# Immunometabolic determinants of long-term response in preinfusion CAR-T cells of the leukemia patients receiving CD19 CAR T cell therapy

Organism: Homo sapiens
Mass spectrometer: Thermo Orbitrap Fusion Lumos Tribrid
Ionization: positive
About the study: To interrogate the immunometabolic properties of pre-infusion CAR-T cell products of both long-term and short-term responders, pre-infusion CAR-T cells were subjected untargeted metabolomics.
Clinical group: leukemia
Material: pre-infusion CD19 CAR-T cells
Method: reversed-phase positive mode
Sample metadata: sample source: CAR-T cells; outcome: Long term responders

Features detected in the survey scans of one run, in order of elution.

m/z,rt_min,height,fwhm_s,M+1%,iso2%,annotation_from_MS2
488.873,0.94,1.9e7,2,-,-,
556.860,0.94,1.9e7,2,-,-,
760.822,0.94,1.7e7,2,-,-,
828.809,0.94,1.5e7,2,-,-,
300.905,0.94,1.4e7,2,-,-,
436.880,0.94,1.3e7,2,-,-,
232.918,0.94,1.2e7,3,-,-,
254.899,0.94,1.0e7,2,-,-,
896.797,0.94,8.8e6,2,-,-,
390.874,0.94,6.5e6,2,-,-,
368.892,0.94,6.1e6,2,-,-,
964.784,0.94,5.4e6,2,-,-,
186.912,0.94,3.8e6,3,-,-,
629.862,0.94,3.2e6,2,-,-,
714.797,0.94,3.1e6,2,-,-,
316.879,0.94,2.5e6,2,-,-,
658.841,0.94,2.2e6,3,-,-,
467.102,0.94,1.7e6,7,-,-,
261.088,0.95,7.6e7,3,7,4,C8H18N2NaO4S+
216.923,0.95,4.6e7,2,-,-,
164.930,0.95,4.2e7,4,-,-,
420.885,0.95,2.5e7,2,-,-,
352.898,0.95,1.6e7,2,-,-,
218.920,0.95,1.5e7,2,-,-,
232.897,0.95,8.2e6,2,-,-,
312.858,0.95,7.5e6,2,-,-,
244.871,0.95,4.5e6,2,-,-,
395.081,0.95,3.4e6,7,-,-,
426.830,0.95,2.3e6,3,-,-,
283.070,0.96,5.2e7,3,8,-,
299.044,0.96,9.8e6,2,-,-,
277.062,0.96,6.6e6,2,-,-,
175.119,0.96,5.8e6,4,-,-,
207.972,0.96,2.7e6,3,-,-,
304.826,0.96,2.4e6,2,-,-,
164.008,0.96,1.9e6,3,-,-,
185.990,0.96,1.8e6,3,-,-,
246.868,0.96,1.7e6,2,-,-,
239.106,0.97,4.2e7,3,7,4,
142.948,0.97,1.9e7,5,-,-,
203.053,0.97,1.6e7,3,6,-,
222.889,0.97,1.1e7,3,-,-,
206.894,0.97,7.4e6,2,-,-,
180.904,0.97,6.2e6,4,-,-,
338.806,0.97,5.8e6,2,-,-,
396.764,0.97,5.3e6,2,-,-,
341.029,0.97,5.0e6,2,-,-,
208.891,0.97,4.7e6,2,-,-,
403.029,0.97,4.1e6,3,-,-,
206.055,0.97,3.8e6,2,-,-,
169.986,0.97,3.5e6,3,-,-,
302.829,0.97,3.3e6,2,-,-,
398.987,0.97,3.3e6,2,-,-,
264.853,0.97,3.3e6,2,-,-,
224.886,0.97,3.1e6,3,-,-,
456.946,0.97,3.0e6,2,-,-,
458.943,0.97,2.5e6,2,-,-,
460.987,0.97,2.5e6,2,-,-,
296.821,0.97,2.1e6,2,-,-,
400.984,0.97,2.1e6,2,-,-,
422.788,0.97,1.9e6,2,-,-,
238.863,0.97,1.9e6,2,-,-,
246.156,0.97,1.8e6,3,-,-,
256.821,0.98,9.7e6,2,-,-,
280.847,0.98,8.8e6,3,-,-,
254.824,0.98,7.2e6,2,-,-,
184.073,0.98,6.9e6,4,-,-,C5H15NO4P+
398.761,0.98,6.3e6,2,-,-,
340.803,0.98,5.7e6,2,-,-,
282.844,0.98,5.6e6,2,-,-,
258.818,0.98,5.4e6,2,-,-,
342.847,0.98,3.3e6,3,-,-,
196.865,0.98,3.3e6,2,-,-,
284.889,0.98,2.8e6,5,-,-,
198.862,0.98,2.7e6,2,-,-,
124.052,0.98,1.7e6,2,-,-,
320.866,0.99,1.8e6,3,-,-,
104.107,1.00,9.1e6,3,5,-,C5H14NO+
262.907,1.00,6.8e6,3,-,-,
404.848,1.00,2.4e6,3,-,-,
382.866,1.01,4.0e6,3,-,-,
130.050,1.01,2.3e6,2,18,-,
461.041,1.01,1.9e6,6,13,28,
170.042,1.01,1.8e6,3,-,-,
192.024,1.01,1.7e6,3,-,-,
205.068,1.02,1.7e7,4,7,-,
148.061,1.02,8.5e6,4,5,-,
523.041,1.02,7.7e6,5,15,4,
297.159,1.02,4.4e6,5,8,-,
643.000,1.02,4.3e6,5,11,-,
130.050,1.02,3.4e6,3,12,-,
123.055,1.02,1.8e6,4,-,-,
403.082,1.03,1.9e7,5,13,3,
501.059,1.03,7.9e6,5,14,5,
258.110,1.03,5.2e6,4,8,-,C8H21NO6P+
506.172,1.03,4.0e6,3,22,-,
165.076,1.03,1.8e6,4,-,-,
419.056,1.03,1.7e6,5,13,-,
381.100,1.04,1.7e8,4,15,3,
397.074,1.04,8.2e6,4,14,7,
761.193,1.04,4.6e6,3,30,9,
739.212,1.04,4.4e6,3,27,10,
162.112,1.04,4.2e6,3,6,-,C7H16NO3+
179.055,1.04,4.2e6,4,8,-,
783.175,1.04,3.4e6,3,29,9,
133.049,1.04,2.8e6,2,7,-,
417.172,1.04,2.6e6,3,17,-,
115.039,1.04,1.9e6,4,-,-,
903.134,1.04,1.7e6,3,29,-,
118.086,1.05,1.1e7,4,5,-,
359.119,1.05,5.7e6,4,13,4,Lactobionic acid; C12H22O12 [M+H]+
376.145,1.05,5.1e6,4,12,-,Lactobionic acid; C12H22O12 [M+NH4]+
268.246,1.09,2.1e6,142,-,-,
124.052,1.10,2.3e6,9,-,-,
132.077,1.11,4.0e6,3,6,-,C4H10N3O2+
116.071,1.15,2.2e7,4,6,-,
427.095,1.16,3.7e6,3,14,-,
242.115,1.17,3.4e6,7,8,-,C8H21NO5P+
131.118,1.18,2.0e6,12,-,-,
124.052,1.19,2.3e6,4,-,-,
134.027,1.20,4.8e6,3,-,-,Thiazolidine-4-carboxylic acid; C4H7NO2S [M+H]+
123.055,1.20,2.2e6,11,-,-,
485.065,1.21,3.0e6,5,14,4,
346.041,1.21,1.7e6,4,-,-,
324.059,1.22,5.3e6,4,10,-,
365.106,1.23,1.7e8,4,14,3,
360.151,1.23,2.2e7,3,14,3,
381.079,1.23,7.8e6,4,15,6,
707.222,1.23,5.2e6,3,30,8,
127.039,1.23,4.8e6,4,7,-,
325.113,1.23,3.8e6,3,15,-,
343.124,1.23,2.2e6,3,13,-,
145.050,1.23,1.8e6,4,-,-,
131.118,1.24,2.3e6,10,-,-,
603.204,1.24,2.1e6,4,25,-,
189.087,1.25,2.7e6,3,-,-,C7H13N2O4+
630.071,1.26,1.8e6,6,29,-,
549.972,1.27,2.3e6,3,12,-,
124.052,1.28,2.4e6,6,-,-,
560.079,1.32,7.9e6,6,17,4,C15H24N5O14P2+
582.061,1.32,2.2e6,6,22,-,C15H23N5NaO14P2+
123.055,1.32,2.2e6,9,-,-,
141.959,1.34,3.2e6,20,-,-,
118.086,1.35,1.9e6,6,-,-,
123.055,1.40,2.2e6,10,-,-,C6H7N2O+
124.052,1.42,2.5e6,10,-,-,
325.043,1.44,6.8e6,4,9,2,
347.025,1.44,4.7e6,4,10,-,
152.057,1.44,2.8e6,3,5,-,guanine; C5H5N5O [M+H]+
131.118,1.45,2.5e6,11,-,-,
126.136,1.50,3.1e8,4,6,1,
191.049,1.50,3.2e6,3,8,-,C6H11N2O3S+
148.118,1.50,2.3e6,3,-,-,
125.130,1.51,5.4e6,4,-,-,
118.086,1.53,4.1e6,3,-,-,
136.062,1.54,8.2e6,50,5,-,Adenine; C5H5N5 [M+H]+
370.052,1.54,4.4e6,3,10,-,adenosine 5'-monophosphate; C10H14N5O7P [M+Na]+
348.070,1.54,9.9e7,3,10,2,
192.159,1.55,1.2e7,3,10,-,Triisopropanolamine; C9H21NO3 [M+H]+
364.065,1.55,9.4e6,3,11,2,
204.123,1.55,9.4e6,3,9,-,C9H18NO4+
349.054,1.55,7.0e6,3,9,2,
157.097,1.55,2.3e6,3,5,-,
664.116,1.55,1.9e6,3,36,-,
696.117,1.55,1.8e6,2,18,-,
332.562,1.55,1.7e6,3,31,-,
308.091,1.56,2.8e7,3,10,4,
330.073,1.56,2.2e6,3,12,-,
137.046,1.57,2.1e7,4,6,-,C5H5N4O+
102.128,1.57,2.2e6,5,11,-,C6H16N+
150.058,1.57,1.9e6,3,8,74,
159.028,1.58,2.2e6,4,-,-,
123.055,1.60,1.6e7,6,6,-,Nicotinamide; C6H6N2O [M+H]+
158.961,1.61,1.8e6,9,-,-,
118.086,1.71,1.8e6,4,-,-,
219.041,1.72,2.4e7,6,7,2,
214.086,1.72,9.9e6,6,8,2,
446.023,1.72,1.9e6,5,-,-,
118.086,1.78,1.7e6,2,-,-,
131.118,1.81,2.3e6,31,-,-,C6H15N2O+
118.086,1.81,2.0e6,4,-,-,
308.091,1.95,6.8e6,6,11,4,
123.055,1.97,1.0e7,14,-,-,C6H7N2O+
123.055,1.99,1.1e7,3,-,-,C6H7N2O+
118.086,1.99,1.9e6,2,-,-,
136.062,2.00,6.1e6,3,-,-,
137.046,2.03,8.6e6,7,6,-,C5H5N4O+
214.086,2.09,7.9e6,6,8,2,
219.041,2.10,1.6e7,6,7,2,
118.086,2.10,2.0e6,8,-,-,
445.120,2.19,2.2e6,180,-,-,
130.050,2.22,5.3e6,5,9,-,
136.062,2.25,6.4e6,24,-,-,C5H6N5+
159.113,2.25,2.0e6,118,-,-,
118.086,2.25,1.8e6,3,-,-,
118.086,2.37,1.9e6,25,-,-,
130.050,2.45,3.5e6,5,-,-,
130.050,2.49,2.2e6,4,-,-,
104.042,2.69,2.0e6,5,-,-,
283.058,2.72,2.4e6,9,9,-,
105.048,2.73,2.0e6,5,5,-,
372.102,2.74,2.5e7,179,-,-,
281.051,2.74,2.9e6,129,23,14,
225.043,2.74,2.7e6,129,-,-,
225.061,2.74,1.8e6,129,-,-,
182.081,2.76,2.5e6,17,15,-,C9H12NO3+
118.086,2.81,1.9e6,5,-,-,
136.062,2.85,6.6e6,32,-,-,C5H6N5+
356.070,2.94,7.1e6,179,-,-,
124.052,2.99,3.1e6,153,-,-,
136.062,3.00,6.2e6,2,-,-,
355.070,3.01,2.4e7,179,-,-,
299.062,3.01,5.9e6,129,-,-,
118.086,3.02,1.7e6,4,-,-,
307.083,3.05,9.1e6,8,24,-,
118.086,3.09,1.7e6,5,-,-,
118.086,3.13,2.2e6,4,-,-,
132.102,3.15,3.2e6,10,8,-,
188.092,3.23,6.2e7,7,8,1,C8H14NO4+
375.176,3.23,4.1e6,5,18,3,
397.158,3.23,3.1e6,5,18,4,C16H26N2NaO8+
170.081,3.24,1.0e7,7,9,-,C8H12NO3+
210.074,3.24,6.1e6,8,-,-,
152.071,3.24,2.1e6,7,7,-,C8H10NO2+
298.083,3.33,1.9e6,128,-,-,
131.118,3.36,2.4e6,102,-,-,C6H15N2O+
224.063,3.39,2.3e6,129,-,-,
223.064,3.43,1.8e7,130,2,-,
297.083,3.43,9.5e6,129,-,-,
132.102,3.43,5.1e6,8,7,-,C6H14NO2+
118.086,3.48,2.1e6,17,-,-,
118.086,3.60,2.1e6,6,-,-,
136.062,3.62,6.1e6,15,-,-,C5H6N5+
307.083,3.65,7.4e6,7,27,-,
373.081,3.66,1.7e6,179,-,-,
371.101,3.67,7.1e7,179,-,-,
373.099,3.69,1.3e7,179,23,-,
136.062,3.75,5.6e6,12,-,-,C5H6N5+
118.086,3.81,2.2e6,21,-,-,
131.118,3.82,2.0e6,11,-,-,C6H15N2O+
357.067,3.85,4.2e6,179,22,8,
123.055,3.87,2.6e6,33,-,-,C6H7N2O+
136.062,3.93,6.0e6,73,-,-,Adenine; C5H5N5 [M+H]+
268.104,3.93,5.3e6,3,9,-,
137.046,3.94,2.6e7,3,5,-,C5H5N4O+
291.070,3.94,4.0e6,4,12,-,
269.088,3.94,3.8e6,3,8,-,
559.151,3.94,2.0e6,2,22,-,C20H24N8NaO10+
194.118,3.94,2.0e6,3,-,-,
167.163,3.95,4.1e7,3,7,1,
380.112,3.95,5.6e6,3,16,4,
158.961,3.95,2.4e6,18,-,-,
113.964,3.95,2.2e6,8,-,-,
218.139,3.98,3.1e6,3,9,-,
123.055,3.99,2.4e6,13,-,-,C6H7N2O+
158.003,3.99,2.1e6,15,-,-,
178.123,4.05,2.5e6,6,12,-,C11H16NO+
122.096,4.07,9.9e7,5,0,-,C8H12N+
123.100,4.07,8.8e6,5,3,-,
124.052,4.13,2.4e6,5,-,-,
167.090,4.18,9.1e8,2,8,-,
166.087,4.18,1.7e7,2,-,-,Phenylalanine; C9H11NO2 [M+H]+
132.052,4.18,1.2e7,2,9,-,
120.081,4.18,1.1e7,2,-,-,
150.063,4.18,9.5e6,2,8,-,
537.202,4.18,1.9e6,2,-,-,
371.119,4.18,1.9e6,2,-,-,
121.084,4.19,5.9e8,2,8,-,
104.057,4.19,3.5e7,2,-,-,
119.069,4.19,1.0e7,2,7,7,
118.065,4.19,5.4e6,2,-,-,
120.076,4.19,2.2e6,2,-,-,
523.213,4.19,2.1e6,3,-,-,
122.081,4.19,2.1e6,2,-,-,
189.072,4.19,1.9e6,2,-,-,
123.055,4.22,3.0e6,15,5,-,
159.113,4.22,2.6e6,137,-,-,
124.052,4.26,3.3e6,91,-,-,
712.363,4.33,2.0e6,3,-,-,
712.077,4.33,1.8e6,3,-,-,
712.220,4.34,2.2e6,3,-,-,
131.118,4.36,2.5e6,35,-,-,C6H15N2O+
710.078,4.44,4.0e7,3,1,2,
709.936,4.44,3.8e7,3,3,1,
710.221,4.44,2.8e7,3,-,-,
828.090,4.44,2.8e7,3,5,-,
709.793,4.44,2.7e7,3,5,-,
827.923,4.44,2.1e7,3,126,-,
828.424,4.44,1.9e7,3,-,-,
621.319,4.44,1.8e7,3,-,-,
710.364,4.44,1.7e7,3,-,-,
621.445,4.44,1.6e7,3,-,-,
621.194,4.44,1.3e7,3,60,-,
709.650,4.44,1.1e7,3,40,-,
993.506,4.44,1.0e7,3,16,-,
993.706,4.44,1.0e7,3,6,-,
710.508,4.44,8.7e6,3,-,-,
993.907,4.44,8.5e6,3,-,-,
993.305,4.44,8.2e6,3,26,-,
827.756,4.44,7.6e6,3,-,-,
828.758,4.44,7.1e6,3,-,-,
1241.630,4.44,6.9e6,3,76,-,
1241.378,4.44,5.7e6,3,132,-,
621.069,4.44,5.1e6,3,11,3,
621.820,4.44,4.3e6,3,-,-,
994.107,4.44,4.2e6,3,-,-,
993.105,4.44,3.1e6,3,-,-,
621.945,4.44,2.3e6,3,-,-,
1241.128,4.44,2.1e6,3,-,-,
621.570,4.45,1.4e7,3,-,-,
715.939,4.45,2.8e6,3,-,-,
715.795,4.45,2.7e6,3,8,-,
715.652,4.45,2.5e6,3,15,-,
716.082,4.45,2.2e6,3,-,-,
343.110,4.50,2.8e6,3,-,-,
329.122,4.50,2.7e6,3,-,-,
122.096,4.50,2.0e6,6,-,-,C8H12N+
248.031,4.50,1.7e6,4,-,-,
358.075,4.50,1.7e6,3,-,-,
706.084,4.50,7.4e6,3,2,-,
706.227,4.50,7.3e6,3,-,-,
705.940,4.50,6.1e6,3,9,-,
617.949,4.50,5.5e6,3,-,-,
706.370,4.50,5.4e6,3,-,-,
618.074,4.50,5.4e6,3,-,-,
823.596,4.50,4.9e6,3,-,-,
618.199,4.50,3.7e6,3,-,-,
823.429,4.50,3.6e6,3,129,-,
988.313,4.50,3.0e6,3,-,-,
988.113,4.50,2.7e6,3,-,-,
705.797,4.50,2.5e6,3,33,-,
1234.888,4.50,2.2e6,3,27,-,
987.912,4.50,2.0e6,3,32,-,
988.514,4.50,2.0e6,3,-,-,
706.656,4.50,2.0e6,3,-,-,
617.698,4.50,1.8e6,3,10,-,
617.823,4.51,4.5e6,3,54,-,
706.513,4.51,3.7e6,3,-,-,
823.930,4.51,3.4e6,3,-,-,
188.071,4.51,2.0e6,3,11,-,
123.055,4.56,2.2e6,15,-,-,C6H7N2O+
122.096,4.57,1.8e6,8,-,-,C8H12N+
208.116,4.59,3.4e7,4,11,-,
344.228,4.71,2.1e6,3,15,-,C14H30O8 [M+NH4]+
123.055,4.71,2.1e6,8,-,-,
122.096,4.77,1.7e6,9,-,-,
130.159,4.78,4.7e6,6,9,-,
114.091,4.81,3.0e6,4,8,-,C6H12NO+
388.254,4.83,3.4e6,3,19,3,
131.118,4.83,1.8e6,77,-,-,C6H15N2O+
249.143,4.87,2.6e6,3,12,-,
432.280,4.94,3.0e6,3,21,3,
138.091,4.97,1.7e6,6,9,-,
476.307,5.04,2.5e6,3,21,5,
520.333,5.12,1.9e6,3,24,5,C22H50NO12+
123.055,5.15,1.7e6,145,-,-,C6H7N2O+
136.062,5.16,4.2e6,8,-,-,Adenine; C5H5N5 [M+H]+
240.181,5.20,2.2e6,3,11,-,C10H26NO5+
218.211,5.23,3.6e6,3,12,-,C12H28NO2+
857.270,5.24,2.0e6,4,-,-,
779.337,5.24,1.7e6,4,-,-,
136.062,5.25,3.9e6,8,-,-,Adenine; C5H5N5 [M+H]+
779.610,5.25,3.1e6,3,-,-,
714.727,5.25,2.4e6,3,-,-,
779.519,5.25,2.4e6,4,-,-,
714.644,5.25,2.1e6,4,-,-,
779.428,5.25,2.1e6,4,-,-,
857.471,5.25,2.0e6,4,-,-,
779.701,5.25,1.9e6,4,-,-,
857.370,5.25,1.8e6,3,-,-,
714.560,5.25,1.8e6,3,67,-,
136.062,5.42,3.8e6,12,-,-,Adenine; C5H5N5 [M+H]+
136.062,5.66,3.8e6,9,-,-,Adenine; C5H5N5 [M+H]+
247.108,5.67,3.6e6,3,15,-,N-Acetyltryptophan; C13H14N2O3 [M+H]+
136.062,5.81,3.6e6,30,-,-,Adenine; C5H5N5 [M+H]+
163.133,5.99,2.0e6,4,9,-,
186.222,6.04,2.2e7,3,12,1,Tributylamine; C12H27N [M+H]+
1200.427,6.09,2.6e6,3,10,-,
1120.265,6.09,2.4e6,3,-,-,
1120.197,6.09,2.4e6,3,9,-,
1200.212,6.09,1.8e6,3,10,-,
1120.331,6.10,2.5e6,3,9,-,
1200.285,6.10,2.2e6,2,16,-,
1200.355,6.10,2.2e6,3,-,-,
1120.130,6.10,1.9e6,3,125,-,
202.215,6.12,1.7e8,3,6,-,
403.423,6.12,4.7e6,2,27,-,
142.158,6.12,4.5e6,3,6,-,C9H20N+
136.062,6.35,3.4e6,19,-,-,Adenine; C5H5N5 [M+H]+
271.172,6.44,1.8e6,39,14,-,C15H27O2S+
136.062,6.58,3.3e6,13,-,-,Adenine; C5H5N5 [M+H]+
246.243,6.62,2.2e6,3,16,-,C14H32NO2+
269.157,6.72,3.5e6,32,13,-,C15H25O2S+
136.062,6.78,3.1e6,13,-,-,Adenine; C5H5N5 [M+H]+
139.075,6.97,2.0e6,7,8,-,
274.274,7.20,7.0e6,3,18,-,
124.087,7.23,2.4e6,3,-,-,
230.248,7.23,2.3e6,3,17,-,
443.233,7.29,7.1e6,3,31,5,C28H31N2O3+
124.087,7.36,5.2e6,3,-,-,
